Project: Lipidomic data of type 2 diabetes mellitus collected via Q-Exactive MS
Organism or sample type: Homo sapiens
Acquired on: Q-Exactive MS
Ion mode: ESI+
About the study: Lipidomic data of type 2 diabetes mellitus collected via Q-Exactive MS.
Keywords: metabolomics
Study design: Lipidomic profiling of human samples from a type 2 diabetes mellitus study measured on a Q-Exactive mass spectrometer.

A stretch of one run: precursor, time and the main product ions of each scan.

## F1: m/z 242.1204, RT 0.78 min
```text
[242.1204, 100]
[106.0654, 36]
[98.9757, 13]
[116.9858, 5]
[196.0786, 3]
[150.8835, 2]
[129.9975, 2]
[134.0936, 2]
```

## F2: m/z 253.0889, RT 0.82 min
```text
[59.0612, 100]
[116.9682, 42]
[195.0361, 41]
[108.9268, 24]
[168.9838, 18]
[126.9373, 6]
[92.0218, 6]
[132.9630, 5]
[193.0038, 2]
```

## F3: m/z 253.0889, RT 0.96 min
```text
[59.0612, 100]
[116.9681, 48]
[195.0360, 42]
[108.9268, 26]
[168.9838, 19]
[132.9627, 9]
[126.9371, 5]
```

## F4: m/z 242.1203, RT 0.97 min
```text
[242.1200, 100]
[106.0653, 36]
[98.9757, 12]
[92.0205, 11]
[116.9859, 4]
[81.0707, 2]
[223.8763, 2]
[104.9924, 2]
[168.0478, 2]
```

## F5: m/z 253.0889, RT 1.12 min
```text
[59.0611, 100]
[116.9681, 46]
[195.0358, 39]
[108.9267, 24]
[168.9838, 17]
[132.9630, 8]
[126.9373, 2]
[193.0023, 2]
```

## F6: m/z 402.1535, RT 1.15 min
```text
[374.1464, 100]
[402.1546, 19]
[70.0531, 18]
[241.0945, 17]
[83.0609, 16]
[173.0207, 13]
[375.1506, 7]
[229.0951, 6]
[200.0680, 6]
[212.0675, 6]
[257.0883, 5]
[262.0833, 5]
[118.0656, 5]
[198.0504, 4]
[69.0453, 4]
[105.0702, 4]
[108.0813, 4]
[397.7828, 3]
```

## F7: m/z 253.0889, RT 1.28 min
```text
[59.0612, 100]
[116.9682, 47]
[195.0358, 37]
[108.9268, 26]
[168.9841, 20]
[132.9630, 8]
[126.9370, 5]
[150.9558, 5]
```

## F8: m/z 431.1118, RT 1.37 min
```text
[116.9681, 100]
[195.0359, 82]
[237.0830, 60]
[90.9770, 4]
[72.9757, 3]
```

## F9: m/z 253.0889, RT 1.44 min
```text
[59.0612, 100]
[116.9681, 50]
[195.0360, 41]
[108.9268, 31]
[168.9839, 20]
[132.9630, 13]
[92.0197, 6]
[193.0014, 3]
[126.9371, 3]
[150.9558, 3]
[211.0315, 2]
[95.0866, 2]
```

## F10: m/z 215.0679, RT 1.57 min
```text
[168.0764, 100]
[136.0504, 63]
[110.0714, 17]
[169.0802, 14]
[182.0557, 8]
[137.0542, 6]
```

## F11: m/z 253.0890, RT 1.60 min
```text
[59.0612, 100]
[116.9681, 46]
[195.0360, 43]
[108.9268, 21]
[168.9837, 12]
[140.1432, 9]
[58.0659, 7]
[92.0226, 4]
[132.9629, 4]
[110.0712, 3]
[114.0552, 3]
[150.9555, 2]
```

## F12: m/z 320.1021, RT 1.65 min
```text
[300.2773, 100]
[58.0659, 67]
[140.1432, 32]
[59.0611, 26]
[60.0815, 21]
[247.0126, 17]
[183.0415, 15]
[229.0022, 10]
[263.7326, 9]
[83.0496, 5]
[97.0052, 5]
[279.0388, 4]
[201.0520, 4]
[215.0672, 4]
[82.9897, 4]
[261.0285, 4]
[165.0308, 4]
[209.1503, 3]
```

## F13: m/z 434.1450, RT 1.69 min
```text
[114.0664, 100]
[221.0806, 17]
[174.1489, 4]
[321.1313, 3]
[190.0623, 3]
[89.0602, 2]
[321.0860, 2]
[115.0700, 2]
[183.0421, 2]
```

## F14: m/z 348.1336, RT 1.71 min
```text
[247.0127, 100]
[59.0612, 72]
[292.0708, 48]
[183.0421, 47]
[88.0763, 39]
[60.0816, 37]
[229.0020, 32]
[58.0659, 26]
[156.1378, 22]
[92.0223, 17]
[255.1129, 15]
[140.1432, 13]
[165.0307, 13]
[348.1323, 12]
[241.0974, 12]
[289.0610, 8]
[315.1314, 6]
[283.1071, 6]
```

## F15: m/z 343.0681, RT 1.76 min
```text
[237.0495, 100]
[301.0209, 80]
[343.0678, 80]
[283.0106, 8]
[268.9945, 6]
[223.0334, 5]
[205.0229, 5]
[118.9870, 5]
[89.0601, 4]
[219.0388, 3]
[87.0446, 3]
[238.0540, 3]
[58.0660, 2]
[302.0243, 2]
[325.2216, 2]
[104.9715, 2]
[59.0497, 2]
[140.1433, 2]
```

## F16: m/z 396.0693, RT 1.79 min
```text
[283.0103, 100]
[136.0480, 67]
[350.2070, 22]
[318.1814, 11]
[136.1121, 8]
[58.0660, 7]
[351.2112, 6]
[300.2781, 5]
[284.0145, 3]
[57.0707, 3]
[140.1437, 3]
```

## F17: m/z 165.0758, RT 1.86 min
```text
[69.0341, 100]
[83.0497, 41]
[85.0289, 39]
[120.0808, 36]
[111.0442, 25]
[123.0804, 21]
[129.0546, 19]
[103.0392, 17]
[61.0291, 9]
[147.0650, 8]
[57.0342, 8]
[71.0498, 7]
[107.0857, 7]
[123.9644, 7]
[95.0859, 7]
[87.0444, 7]
[119.0854, 6]
[121.9662, 6]
```

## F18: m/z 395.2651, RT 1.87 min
```text
[350.2070, 100]
[318.1809, 54]
[395.2656, 10]
[351.2102, 9]
[57.0700, 8]
[58.0651, 4]
[319.1842, 4]
[234.1234, 4]
[275.1753, 3]
[235.1073, 3]
[292.2011, 3]
[334.2110, 2]
[244.1082, 2]
```

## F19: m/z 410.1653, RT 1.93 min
```text
[350.2070, 100]
[318.1809, 57]
[410.1650, 56]
[351.2102, 14]
[217.0177, 13]
[60.0816, 12]
[57.0707, 12]
[59.0612, 12]
[319.1844, 6]
[234.1235, 6]
[235.1073, 4]
[292.2014, 4]
[275.1750, 3]
[244.1079, 3]
[346.2480, 2]
```

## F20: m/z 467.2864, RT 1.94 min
```text
[282.1446, 100]
[450.2594, 92]
[366.2019, 78]
[57.0707, 48]
[374.2438, 14]
[451.2632, 10]
[367.2046, 7]
[283.1483, 6]
[250.1185, 6]
[181.0604, 6]
[89.0602, 5]
[50.0293, 4]
[292.2013, 4]
[264.1342, 3]
[59.0498, 3]
[422.2301, 3]
[58.0657, 3]
[195.0363, 3]
```

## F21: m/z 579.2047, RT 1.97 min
```text
[195.0359, 100]
[116.9681, 74]
[89.0602, 11]
[59.0499, 5]
[134.9786, 4]
[133.0858, 3]
[196.0389, 2]
```

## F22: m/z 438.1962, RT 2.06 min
```text
[377.2617, 100]
[438.1960, 26]
[378.2645, 24]
[376.2590, 15]
[303.1890, 9]
[57.0706, 7]
[294.1871, 4]
[302.1857, 4]
[293.2096, 4]
[209.1282, 4]
[210.1312, 4]
[292.2014, 2]
[276.1779, 2]
[58.0740, 2]
```

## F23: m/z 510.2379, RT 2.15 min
```text
[465.1797, 100]
[331.1299, 48]
[433.1537, 37]
[510.2381, 24]
[387.1928, 23]
[175.0152, 19]
[377.0908, 17]
[117.0085, 16]
[83.0483, 13]
[466.1833, 9]
[181.0257, 8]
[147.0203, 7]
[409.1166, 7]
[321.0280, 5]
[275.0678, 5]
[369.1819, 5]
[165.0309, 4]
[231.0773, 4]
```

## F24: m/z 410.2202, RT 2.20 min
```text
[410.2201, 100]
[57.0707, 16]
[217.0178, 14]
[326.1622, 10]
[336.1469, 9]
[243.0891, 5]
[327.1436, 3]
[242.1049, 3]
[252.0892, 2]
[273.1599, 1]
[392.2104, 1]
[392.2793, 1]
[159.0318, 1]
[59.0500, 1]
[309.1360, 1]
[160.0162, 1]
[337.1519, 1]
```

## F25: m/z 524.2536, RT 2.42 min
```text
[451.1641, 100]
[331.1301, 34]
[395.1017, 21]
[387.1927, 16]
[175.0153, 16]
[433.1534, 13]
[83.0497, 11]
[165.0309, 11]
[377.0908, 11]
[117.0102, 9]
[452.1676, 9]
[275.0677, 5]
[231.0779, 5]
[147.0203, 4]
[321.0281, 3]
[339.0391, 3]
[313.1193, 3]
[57.0708, 3]
```

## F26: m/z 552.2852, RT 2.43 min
```text
[451.1641, 100]
[331.1301, 42]
[59.0612, 28]
[395.1016, 27]
[387.1928, 17]
[433.1534, 15]
[175.0152, 15]
[377.0909, 13]
[496.2219, 12]
[165.0309, 12]
[83.0497, 12]
[552.2838, 11]
[117.0102, 11]
[452.1670, 8]
[275.0675, 6]
[60.0816, 5]
[493.2111, 5]
[231.0776, 5]
```

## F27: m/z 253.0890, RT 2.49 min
```text
[59.0612, 100]
[116.9681, 46]
[195.0361, 44]
[108.9269, 25]
[168.9836, 21]
[132.9629, 11]
[210.1208, 10]
[126.9372, 5]
[95.0860, 3]
[197.1172, 3]
[92.0243, 3]
[92.0194, 3]
[150.9556, 3]
[69.0704, 3]
[109.1011, 3]
[193.0025, 2]
[119.0856, 2]
[196.0384, 2]
```

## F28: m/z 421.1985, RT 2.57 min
```text
[421.1992, 100]
[376.2584, 37]
[349.0964, 9]
[405.1599, 6]
[292.2022, 2]
[302.1879, 2]
[175.0156, 2]
[293.0351, 2]
[57.0708, 2]
[293.1863, 1]
[209.1289, 1]
[377.2604, 1]
[59.0612, 1]
```

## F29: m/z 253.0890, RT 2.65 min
```text
[59.0612, 100]
[116.9682, 46]
[195.0358, 45]
[108.9269, 20]
[168.9839, 13]
[132.9627, 7]
[92.0226, 2]
[126.9373, 2]
```

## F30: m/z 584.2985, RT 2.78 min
```text
[102.0554, 100]
[297.1230, 23]
[195.0360, 10]
[385.2728, 8]
[116.9682, 7]
[298.1282, 5]
[222.0141, 4]
[58.0658, 4]
[81.0703, 3]
[91.0548, 3]
[59.0612, 3]
```

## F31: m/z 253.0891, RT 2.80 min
```text
[59.0612, 100]
[116.9682, 48]
[195.0359, 41]
[108.9268, 22]
[168.9837, 14]
[132.9627, 7]
[95.0857, 4]
[92.0218, 4]
[81.0704, 4]
[126.9371, 2]
[69.0706, 2]
```

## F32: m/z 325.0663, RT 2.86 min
```text
[214.0439, 100]
[186.0491, 89]
[154.0230, 36]
[157.0226, 35]
[185.0175, 29]
[325.0661, 23]
[215.0474, 20]
[187.0527, 15]
[212.0469, 15]
[184.0523, 12]
[155.0260, 10]
[127.0122, 7]
[223.1326, 7]
[152.0259, 6]
[213.0504, 5]
[158.0261, 5]
[186.0213, 5]
[183.0206, 4]
```

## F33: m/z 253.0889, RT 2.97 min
```text
[59.0612, 100]
[116.9682, 44]
[195.0360, 38]
[108.9268, 24]
[168.9838, 19]
[132.9629, 11]
[92.0241, 6]
[150.9557, 3]
[95.0858, 3]
[193.0027, 2]
[69.0707, 2]
```

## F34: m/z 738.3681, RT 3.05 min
```text
[184.0732, 100]
[544.3397, 23]
[86.0970, 15]
[124.9999, 8]
[60.0816, 3]
[545.3427, 3]
[104.1074, 2]
```

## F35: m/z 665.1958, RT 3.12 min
```text
[471.1667, 100]
[217.0178, 48]
[89.0602, 13]
[59.0500, 12]
[472.1712, 8]
[133.0859, 5]
[103.0757, 3]
[73.0292, 3]
[92.0186, 3]
[92.0242, 2]
[87.0449, 2]
[471.2227, 2]
```

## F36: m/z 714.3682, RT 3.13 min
```text
[184.0731, 100]
[520.3395, 22]
[86.0969, 13]
[124.9998, 6]
[521.3427, 3]
[60.0815, 3]
[185.0768, 2]
```

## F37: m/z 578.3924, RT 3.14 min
```text
[184.0732, 100]
[520.3400, 27]
[86.0969, 14]
[124.9996, 7]
[92.0194, 7]
[521.3417, 4]
[92.0256, 2]
[60.0816, 2]
```

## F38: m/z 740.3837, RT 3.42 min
```text
[184.0733, 100]
[546.3549, 21]
[86.0969, 13]
[125.0000, 7]
[59.0498, 3]
[60.0816, 3]
[89.0601, 3]
[104.1073, 3]
[547.3578, 2]
```

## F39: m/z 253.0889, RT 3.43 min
```text
[59.0612, 100]
[116.9682, 49]
[195.0361, 44]
[108.9268, 24]
[168.9841, 14]
[132.9626, 5]
[119.0860, 3]
[126.9370, 2]
[193.0034, 2]
[95.0855, 2]
```

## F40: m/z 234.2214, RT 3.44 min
```text
[234.2213, 100]
[193.0202, 12]
[220.1244, 10]
[156.9992, 10]
[121.0887, 7]
[92.0221, 4]
[132.9630, 1]
[128.9685, 1]
[108.9270, 1]
[81.0702, 1]
[136.0829, 1]
[74.8989, 1]
```

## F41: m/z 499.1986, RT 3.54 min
```text
[499.1981, 100]
[250.9841, 46]
[457.1518, 34]
[59.0612, 25]
[187.0132, 10]
[184.0733, 5]
[393.1803, 4]
[71.0862, 3]
[458.1543, 3]
[185.0770, 2]
[92.0198, 2]
[57.0707, 1]
[85.1015, 1]
[251.0105, 1]
[186.0783, 1]
[457.2148, 1]
```

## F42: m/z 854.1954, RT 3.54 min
```text
[614.1605, 100]
[511.1575, 34]
[570.1724, 22]
[559.1425, 21]
[615.1608, 16]
[660.1647, 15]
[808.1932, 13]
[555.1531, 9]
[560.1473, 7]
[632.1674, 6]
[512.1597, 6]
[92.0215, 6]
[498.1496, 5]
[497.1440, 3]
[89.0603, 3]
[571.1752, 3]
[500.1278, 2]
[501.1364, 2]
```

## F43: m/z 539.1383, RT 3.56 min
```text
[244.9632, 100]
[433.1199, 98]
[539.1393, 89]
[497.0901, 52]
[191.1429, 38]
[287.1066, 30]
[339.2893, 14]
[102.0552, 13]
[308.9344, 10]
[198.1125, 4]
[434.1276, 4]
[333.0658, 4]
[89.0601, 4]
[59.9046, 4]
[152.1072, 4]
[73.0294, 3]
[195.0356, 3]
[272.3237, 3]
```

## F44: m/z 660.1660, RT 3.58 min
```text
[614.1606, 100]
[559.1412, 80]
[660.1675, 38]
[560.1505, 35]
[500.1292, 27]
[59.0499, 23]
[195.0361, 20]
[570.1696, 20]
[89.0602, 19]
[498.1471, 17]
[511.1568, 16]
[184.0736, 15]
[615.1623, 15]
[555.1448, 8]
[116.9684, 8]
[501.1375, 8]
[92.0232, 8]
[496.1346, 7]
```

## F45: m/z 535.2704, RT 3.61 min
```text
[59.0612, 100]
[86.0969, 18]
[363.1704, 10]
[184.0737, 8]
[162.9552, 7]
[229.0023, 7]
[475.2199, 6]
[251.0464, 6]
[307.1094, 5]
[198.0883, 5]
[476.2230, 5]
[60.0816, 4]
[475.2976, 4]
[435.1671, 4]
[104.1074, 3]
[165.0313, 2]
```

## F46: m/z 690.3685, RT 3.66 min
```text
[184.0731, 100]
[496.3394, 24]
[86.0969, 12]
[124.9999, 6]
[60.0815, 2]
[497.3430, 2]
```

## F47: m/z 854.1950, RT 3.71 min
```text
[614.1607, 100]
[511.1581, 39]
[559.1431, 23]
[570.1724, 23]
[660.1649, 19]
[808.1898, 16]
[615.1625, 13]
[497.1423, 8]
[632.1707, 7]
[555.1462, 7]
[560.1472, 6]
[500.1283, 6]
[498.1454, 5]
[512.1586, 5]
[614.0595, 3]
[661.1719, 3]
[572.1504, 3]
[92.0226, 2]
```

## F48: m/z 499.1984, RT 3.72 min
```text
[184.0732, 100]
[185.0767, 46]
[186.0776, 38]
[86.0969, 21]
[124.9998, 12]
[499.1978, 8]
[87.1001, 6]
[457.1515, 5]
[60.0816, 4]
[104.1074, 4]
[187.0810, 2]
[127.0043, 2]
```

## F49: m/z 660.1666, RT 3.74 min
```text
[614.1618, 100]
[559.1440, 72]
[660.1686, 33]
[500.1294, 28]
[560.1467, 27]
[570.1697, 24]
[615.1630, 23]
[184.0733, 17]
[501.1352, 17]
[511.1571, 17]
[498.1489, 15]
[496.1324, 14]
[195.0352, 14]
[632.1653, 7]
[558.1357, 6]
[555.1445, 6]
[572.1520, 5]
[497.1393, 5]
```

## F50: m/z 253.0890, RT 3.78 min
```text
[59.0612, 100]
[195.0362, 39]
[116.9681, 36]
[108.9268, 22]
[168.9840, 17]
[132.9629, 8]
[95.0860, 5]
[83.0859, 4]
[150.9556, 4]
[126.9373, 3]
[92.0208, 2]
[69.0706, 2]
[193.0022, 2]
```

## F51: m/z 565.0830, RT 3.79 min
```text
[195.0360, 100]
[371.0541, 78]
[116.9682, 60]
[89.0602, 18]
[329.0073, 10]
[133.0858, 8]
[268.9489, 7]
[547.3281, 6]
[310.9955, 5]
[118.9840, 5]
[548.3329, 4]
[184.8555, 4]
[159.0149, 4]
```

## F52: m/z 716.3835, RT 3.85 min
```text
[184.0732, 100]
[522.3550, 22]
[86.0969, 13]
[124.9999, 6]
[523.3529, 3]
[60.0815, 2]
[92.0245, 2]
```

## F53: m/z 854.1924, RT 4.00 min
```text
[614.1603, 100]
[511.1573, 43]
[660.1650, 24]
[570.1688, 24]
[559.1408, 23]
[615.1611, 18]
[808.1873, 14]
[632.1700, 10]
[555.1465, 9]
[512.1592, 7]
[572.1489, 7]
[497.1424, 7]
[104.1073, 6]
[560.1481, 5]
[500.1275, 5]
[854.1882, 5]
[498.1498, 3]
[571.1697, 3]
```

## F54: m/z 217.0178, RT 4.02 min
```text
[217.0181, 100]
[130.0322, 26]
[156.1379, 14]
[98.0969, 11]
[86.0970, 11]
[170.1172, 9]
[92.0231, 9]
[157.0774, 8]
[206.1569, 8]
[74.0971, 7]
[108.9512, 7]
```

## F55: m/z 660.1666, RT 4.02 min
```text
[614.1601, 100]
[559.1425, 77]
[660.1660, 34]
[560.1487, 30]
[570.1735, 24]
[500.1270, 23]
[270.3143, 20]
[615.1616, 18]
[632.1689, 17]
[511.1550, 17]
[501.1372, 16]
[496.1338, 15]
[558.1362, 12]
[555.1484, 7]
[572.1431, 7]
[498.1486, 6]
[92.0210, 5]
[497.1387, 5]
```

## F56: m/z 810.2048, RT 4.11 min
```text
[616.1761, 100]
[557.1631, 40]
[617.1791, 15]
[498.1498, 13]
[558.1658, 6]
[810.2056, 5]
[615.1740, 2]
```

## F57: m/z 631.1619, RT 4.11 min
```text
[631.1636, 100]
[603.1665, 29]
[544.1520, 25]
[104.1070, 9]
[485.1429, 9]
[571.1411, 8]
[526.1462, 8]
[572.1554, 6]
[559.1453, 6]
[334.8885, 6]
[338.7312, 5]
[530.1420, 5]
[101.9277, 4]
```

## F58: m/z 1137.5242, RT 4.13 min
```text
[616.1762, 100]
[557.1630, 57]
[1137.5239, 52]
[617.1789, 15]
[104.1074, 14]
[86.0959, 8]
[498.1502, 8]
[558.1661, 7]
[615.1776, 2]
[614.1770, 2]
```

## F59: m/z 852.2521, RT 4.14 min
```text
[616.1763, 100]
[557.1633, 40]
[617.1785, 14]
[498.1501, 10]
[217.0179, 8]
[852.2505, 6]
[558.1683, 6]
[612.1586, 3]
[659.2842, 3]
[92.0229, 2]
```

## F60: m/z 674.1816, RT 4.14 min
```text
[614.1762, 100]
[628.1760, 69]
[573.1559, 39]
[674.1858, 37]
[555.1677, 32]
[584.1915, 29]
[572.1501, 29]
[511.1553, 25]
[574.1626, 23]
[498.1475, 21]
[496.1403, 17]
[616.1752, 16]
[92.0201, 15]
[629.1766, 15]
[632.1667, 15]
[646.1857, 8]
[501.1367, 8]
[89.0603, 8]
```

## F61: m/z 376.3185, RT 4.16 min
```text
[376.3179, 100]
[92.0216, 16]
[57.0706, 3]
[302.1860, 2]
[209.1300, 2]
[153.0750, 2]
[316.2430, 2]
[148.1421, 1]
```

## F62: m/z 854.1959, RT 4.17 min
```text
[217.0177, 100]
[617.1790, 81]
[614.1614, 51]
[558.1662, 29]
[618.1793, 28]
[659.2857, 24]
[616.1754, 22]
[511.1577, 20]
[499.1533, 14]
[660.1641, 13]
[559.1462, 13]
[615.1637, 12]
[557.1602, 11]
[660.2866, 11]
[570.1709, 9]
[498.1465, 8]
[560.1467, 8]
[808.1857, 7]
```

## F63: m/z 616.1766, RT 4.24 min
```text
[616.1760, 100]
[557.1631, 48]
[498.1504, 29]
[558.1659, 6]
[499.1527, 4]
[497.1445, 3]
[61.9077, 2]
```

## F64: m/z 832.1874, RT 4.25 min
```text
[195.0359, 100]
[116.9681, 69]
[521.1403, 15]
[832.1840, 13]
[656.1683, 8]
[594.1672, 6]
[196.0393, 5]
[498.1494, 3]
[184.0737, 3]
[522.1397, 3]
[134.9785, 2]
[579.1466, 2]
[152.9891, 2]
[117.9713, 2]
```

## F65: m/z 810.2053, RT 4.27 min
```text
[616.1760, 100]
[557.1630, 38]
[617.1789, 13]
[498.1494, 11]
[558.1672, 5]
[810.2047, 5]
[61.9069, 2]
```

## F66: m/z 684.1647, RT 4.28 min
```text
[656.1688, 100]
[521.1379, 44]
[638.1570, 22]
[657.1692, 17]
[594.1686, 15]
[219.1735, 14]
[638.3058, 13]
[498.1473, 13]
[582.2426, 5]
[557.1657, 5]
[616.1759, 5]
[639.3093, 5]
[593.1559, 4]
[72.9083, 4]
[295.1081, 3]
[583.2486, 3]
[639.1682, 3]
[163.1116, 3]
```

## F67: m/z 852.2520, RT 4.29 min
```text
[616.1761, 100]
[557.1629, 41]
[617.1800, 15]
[498.1500, 13]
[852.2559, 7]
[558.1655, 6]
[499.1537, 2]
[615.1793, 2]
```

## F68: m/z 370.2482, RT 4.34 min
```text
[195.0360, 100]
[334.2712, 85]
[116.9681, 85]
[370.2489, 28]
[329.0073, 13]
[335.2763, 7]
[268.9494, 6]
[118.9837, 5]
[92.0200, 4]
[227.1283, 4]
[310.9973, 4]
[89.0603, 3]
[352.3939, 3]
[184.8559, 3]
```

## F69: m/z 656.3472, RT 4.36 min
```text
[639.3204, 100]
[331.1301, 76]
[433.1535, 56]
[175.0152, 37]
[387.1926, 30]
[616.1761, 29]
[117.0101, 28]
[83.0497, 28]
[181.0257, 25]
[377.0909, 23]
[640.3229, 14]
[369.1819, 14]
[557.1635, 12]
[147.0203, 11]
[321.0282, 9]
[275.0678, 8]
[227.0464, 8]
[231.0777, 8]
```

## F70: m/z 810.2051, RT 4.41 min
```text
[616.1760, 100]
[557.1628, 39]
[617.1791, 16]
[498.1494, 13]
[558.1655, 6]
[810.2046, 5]
[61.9071, 2]
[615.1764, 2]
```

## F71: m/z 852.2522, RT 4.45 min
```text
[616.1760, 100]
[557.1629, 40]
[617.1786, 17]
[498.1486, 13]
[852.2533, 7]
[558.1658, 6]
[92.0225, 2]
[615.1792, 2]
```

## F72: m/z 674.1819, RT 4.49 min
```text
[628.1759, 100]
[573.1576, 77]
[674.1813, 41]
[614.1791, 40]
[574.1642, 33]
[584.1864, 26]
[500.1298, 22]
[184.0733, 20]
[511.1580, 20]
[572.1525, 18]
[555.1600, 18]
[646.1869, 18]
[629.1825, 16]
[496.1369, 15]
[501.1363, 15]
[498.1501, 10]
[92.0204, 10]
[497.1394, 9]
```

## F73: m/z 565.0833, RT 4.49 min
```text
[195.0360, 100]
[371.0538, 67]
[116.9682, 61]
[89.0602, 22]
[133.0856, 10]
[547.3301, 8]
[329.0071, 8]
[268.9494, 7]
[310.9968, 5]
[134.9782, 4]
[184.8559, 3]
[59.0611, 3]
[372.0564, 3]
[177.1120, 3]
[60.0815, 2]
[371.0065, 2]
[353.0433, 2]
[159.0148, 2]
```

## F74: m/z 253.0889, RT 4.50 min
```text
[59.0612, 100]
[116.9681, 52]
[195.0360, 41]
[108.9269, 27]
[168.9836, 19]
[132.9633, 10]
[95.0857, 5]
[150.9558, 5]
[126.9372, 5]
[193.0027, 5]
[92.0194, 2]
[150.9733, 2]
[109.1012, 2]
[119.0857, 2]
```
